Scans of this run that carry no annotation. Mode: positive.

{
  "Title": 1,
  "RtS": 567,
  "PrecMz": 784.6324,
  "msms": [[226.948, 999], [784.622, 906], [756.525, 762], [782.619, 488], [158.965, 451], [781.612, 428], [362.944, 404], [783.038, 390], [265.962, 353], [449.787, 321], [757.042, 321], [496.934, 293], [756.583, 270], [758.575, 251], [447.933, 242], [243.943, 232], [439.239, 232], [636.383, 232]]
}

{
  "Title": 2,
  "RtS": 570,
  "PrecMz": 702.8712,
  "msms": [[226.951, 999], [430.913, 405], [158.964, 238], [362.924, 170], [700.536, 112], [365.132, 107], [702.869, 93], [294.934, 70], [699.498, 70], [227.957, 69], [430.974, 57], [325.199, 56], [435.232, 56], [431.906, 55], [498.899, 54], [90.973, 53], [469.944, 51], [669.394, 50]]
}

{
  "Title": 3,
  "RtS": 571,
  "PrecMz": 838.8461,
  "msms": [[226.954, 999], [430.916, 465], [158.968, 418], [362.927, 161], [227.953, 119], [294.939, 109], [225.955, 101], [757.014, 92], [265.965, 91], [812.546, 90], [837.072, 88], [620.143, 81], [836.586, 80], [392.341, 78], [495.350, 77], [90.976, 76], [769.302, 73], [803.592, 73]]
}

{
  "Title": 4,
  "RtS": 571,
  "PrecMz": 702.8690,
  "msms": [[226.953, 999], [158.963, 248], [362.927, 133], [197.972, 102], [90.976, 94], [700.529, 89], [701.141, 69], [365.129, 64], [678.159, 60], [241.074, 59], [364.939, 58], [437.779, 56], [647.483, 56], [243.054, 55], [401.228, 55], [402.242, 55], [404.238, 54], [662.462, 54]]
}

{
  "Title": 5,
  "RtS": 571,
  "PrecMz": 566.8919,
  "msms": [[226.951, 999], [158.965, 516], [282.278, 203], [90.977, 181], [430.928, 156], [178.085, 139], [74.930, 124], [159.980, 124], [184.888, 124], [83.984, 121], [162.008, 119], [301.209, 119], [301.171, 114], [482.201, 114], [227.949, 109], [154.173, 104], [245.120, 104], [300.213, 104]]
}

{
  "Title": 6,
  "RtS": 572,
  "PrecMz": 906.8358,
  "msms": [[430.920, 999], [226.953, 950], [362.930, 763], [498.904, 474], [634.884, 396], [566.889, 386], [702.871, 380], [873.122, 251], [227.958, 241], [770.867, 223], [873.600, 223], [469.935, 205], [884.097, 189], [872.615, 166], [903.665, 155], [500.910, 150], [431.924, 148], [874.654, 148]]
}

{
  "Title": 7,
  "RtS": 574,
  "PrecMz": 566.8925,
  "msms": [[226.950, 999], [158.964, 576], [363.934, 114], [112.961, 100], [228.956, 100], [90.974, 94], [160.969, 94], [307.155, 92], [310.333, 90], [158.999, 89], [497.313, 89], [97.855, 87], [232.902, 87], [184.885, 85], [310.310, 83], [251.154, 81], [243.936, 79], [311.312, 79]]
}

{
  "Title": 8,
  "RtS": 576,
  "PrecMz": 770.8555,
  "msms": [[226.952, 999], [158.964, 467], [430.912, 197], [362.925, 168], [294.943, 95], [227.957, 89], [90.977, 77], [228.953, 51], [513.353, 49], [720.524, 47], [363.927, 45], [487.303, 41], [202.170, 36], [498.906, 35], [744.879, 33], [738.176, 32], [568.949, 30], [745.520, 30]]
}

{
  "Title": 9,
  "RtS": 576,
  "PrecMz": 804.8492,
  "msms": [[226.954, 999], [362.925, 396], [430.914, 376], [158.965, 297], [566.889, 231], [498.900, 220], [294.944, 215], [702.865, 141], [400.917, 129], [431.921, 127], [265.959, 125], [770.852, 120], [567.893, 119], [802.083, 118], [537.898, 101], [634.877, 96], [765.436, 96], [120.154, 89]]
}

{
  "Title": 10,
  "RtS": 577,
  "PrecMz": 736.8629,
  "msms": [[226.952, 999], [362.930, 528], [430.915, 392], [498.905, 217], [158.965, 166], [294.939, 164], [228.953, 136], [566.893, 133], [702.863, 108], [634.868, 94], [265.962, 76], [733.537, 75], [550.359, 73], [329.969, 60], [432.735, 59], [469.934, 57], [78.080, 56], [500.903, 56]]
}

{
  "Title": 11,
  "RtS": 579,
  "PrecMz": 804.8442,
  "msms": [[226.951, 999], [362.925, 489], [430.913, 414], [498.898, 281], [158.964, 279], [566.884, 174], [227.955, 163], [770.855, 145], [634.872, 134], [294.939, 118], [431.899, 112], [635.872, 93], [265.955, 72], [433.010, 68], [397.010, 66], [702.858, 64], [362.998, 62], [363.929, 61]]
}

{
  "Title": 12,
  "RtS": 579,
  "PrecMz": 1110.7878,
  "msms": [[226.950, 999], [430.911, 599], [566.888, 535], [702.859, 400], [362.924, 394], [906.835, 391], [498.901, 356], [974.804, 349], [634.873, 332], [770.855, 298], [838.834, 292], [703.864, 190], [431.906, 163], [158.960, 151], [771.859, 135], [702.921, 131], [975.823, 111], [227.952, 105]]
}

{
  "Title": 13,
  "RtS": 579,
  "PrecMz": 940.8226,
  "msms": [[226.951, 999], [430.915, 571], [362.927, 502], [702.865, 454], [566.892, 429], [498.902, 300], [634.870, 280], [158.963, 232], [838.826, 212], [906.823, 202], [265.955, 184], [469.931, 168], [733.108, 168], [770.850, 164], [364.982, 128], [294.939, 126], [136.906, 114], [279.152, 112]]
}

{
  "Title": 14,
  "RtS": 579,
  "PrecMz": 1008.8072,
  "msms": [[226.951, 999], [430.913, 441], [498.890, 362], [566.879, 315], [158.963, 306], [362.922, 280], [634.866, 217], [906.822, 215], [702.855, 208], [838.834, 201], [431.920, 175], [469.926, 152], [90.979, 138], [425.110, 138], [227.956, 135], [807.328, 135], [265.965, 133], [49.918, 131]]
}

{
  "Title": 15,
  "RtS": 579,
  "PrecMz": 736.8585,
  "msms": [[226.950, 999], [430.914, 443], [362.925, 379], [158.966, 235], [498.898, 162], [634.870, 133], [294.938, 86], [363.933, 78], [566.887, 75], [227.947, 72], [567.878, 58], [221.068, 57], [431.924, 56], [203.053, 55], [226.770, 54], [228.950, 54], [265.962, 54], [432.911, 54]]
}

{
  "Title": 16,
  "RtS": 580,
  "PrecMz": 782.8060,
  "msms": [[226.949, 999], [158.965, 400], [308.888, 265], [261.877, 175], [437.204, 173], [308.984, 167], [306.898, 162], [242.927, 154], [184.088, 135], [629.375, 132], [90.975, 130], [236.903, 127], [519.291, 127], [152.830, 124], [218.889, 124], [575.482, 124], [243.104, 122], [362.924, 119]]
}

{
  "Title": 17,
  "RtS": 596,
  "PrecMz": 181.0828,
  "msms": [[97.968, 999], [141.958, 309], [100.931, 270], [113.965, 265], [112.953, 210], [51.920, 158], [114.935, 150], [121.040, 145], [152.035, 145], [108.092, 139], [169.981, 139], [95.974, 136], [135.081, 136], [128.937, 128], [159.963, 128], [142.970, 126], [106.073, 120], [145.927, 120]]
}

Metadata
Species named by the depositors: Homo sapiens
Instrument: maXis
Preparation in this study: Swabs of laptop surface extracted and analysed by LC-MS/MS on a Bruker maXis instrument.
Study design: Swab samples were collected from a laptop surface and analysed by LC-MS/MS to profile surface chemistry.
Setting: laptop surface
Material: laptop surface swab
Study: laptop v3
Repository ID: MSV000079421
